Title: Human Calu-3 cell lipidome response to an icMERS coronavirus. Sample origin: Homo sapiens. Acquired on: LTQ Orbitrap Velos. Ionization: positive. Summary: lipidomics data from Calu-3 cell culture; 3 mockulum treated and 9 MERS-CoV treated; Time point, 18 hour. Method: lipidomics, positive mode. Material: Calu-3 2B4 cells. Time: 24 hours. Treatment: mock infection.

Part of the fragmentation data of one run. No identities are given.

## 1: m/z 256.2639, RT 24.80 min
mz,intensity
238.2225,100
239.2300,72
221.2076,50
220.1996,28
102.1263,20
196.1273,17
129.9525,8
100.0013,7
214.2468,6
228.2843,5
126.0480,5
237.2573,5
135.1674,4
210.2013,4

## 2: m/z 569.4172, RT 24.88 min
mz,intensity
288.3145,100
551.4766,39
509.5203,16
428.4052,12
552.5147,9
533.5605,8
485.3667,5
495.4333,5
283.2971,4
429.4669,4

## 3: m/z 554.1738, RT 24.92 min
mz,intensity
536.4445,100
371.1567,78
369.4023,30
537.4047,30
535.8015,18
519.2863,10
449.4772,8
413.1118,7
493.4713,6
355.1304,4

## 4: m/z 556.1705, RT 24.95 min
mz,intensity
373.1281,100
371.1608,31
538.3898,30
372.1966,20
539.3460,10
521.2554,10
520.3659,6
537.4012,5

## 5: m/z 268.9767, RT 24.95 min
mz,intensity
268.9780,100
251.2363,2
233.2261,2
253.9548,1
252.2426,1
149.1325,1
135.1171,1
97.0998,1
93.0172,1
241.8854,1
95.0457,1
250.2526,1
104.0461,1
150.1567,1

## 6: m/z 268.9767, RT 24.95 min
mz,intensity
251.1752,100
233.1524,39
252.1326,24
250.2707,16
234.2357,15
151.1055,7
111.0535,5
177.1835,5
138.0831,4
198.2075,4
95.0543,4
209.1184,4

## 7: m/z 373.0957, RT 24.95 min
mz,intensity
357.0674,100
287.0065,42
268.9958,27
285.0099,9
286.0097,7
266.9991,7

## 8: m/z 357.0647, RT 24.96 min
mz,intensity
357.0670,100
287.0064,48
268.9955,35
286.0096,26
285.0092,20
267.9987,19
266.9986,14
341.0361,3

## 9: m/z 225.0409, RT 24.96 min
mz,intensity
209.0286,100
211.0079,14
207.0322,14
208.0328,9
165.0542,5

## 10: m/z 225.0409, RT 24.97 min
mz,intensity
208.9482,100
207.0804,17
210.9524,11
208.0214,9

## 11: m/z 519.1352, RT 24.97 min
mz,intensity
281.0506,100
299.0609,59
149.0447,48
415.0357,35
147.0656,19
344.9766,16
221.0834,14
326.9643,13
223.0641,10
341.0166,10
359.0271,9
459.3785,8
461.2636,7
344.2000,5

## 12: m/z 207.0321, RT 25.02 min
mz,intensity
192.9334,100
189.1968,42
123.0300,34
108.9844,34
137.1047,30
151.1422,25
150.0310,25
95.1296,24
196.9774,21
122.1400,18
136.1809,18
81.0999,17
149.0525,16
165.1024,15
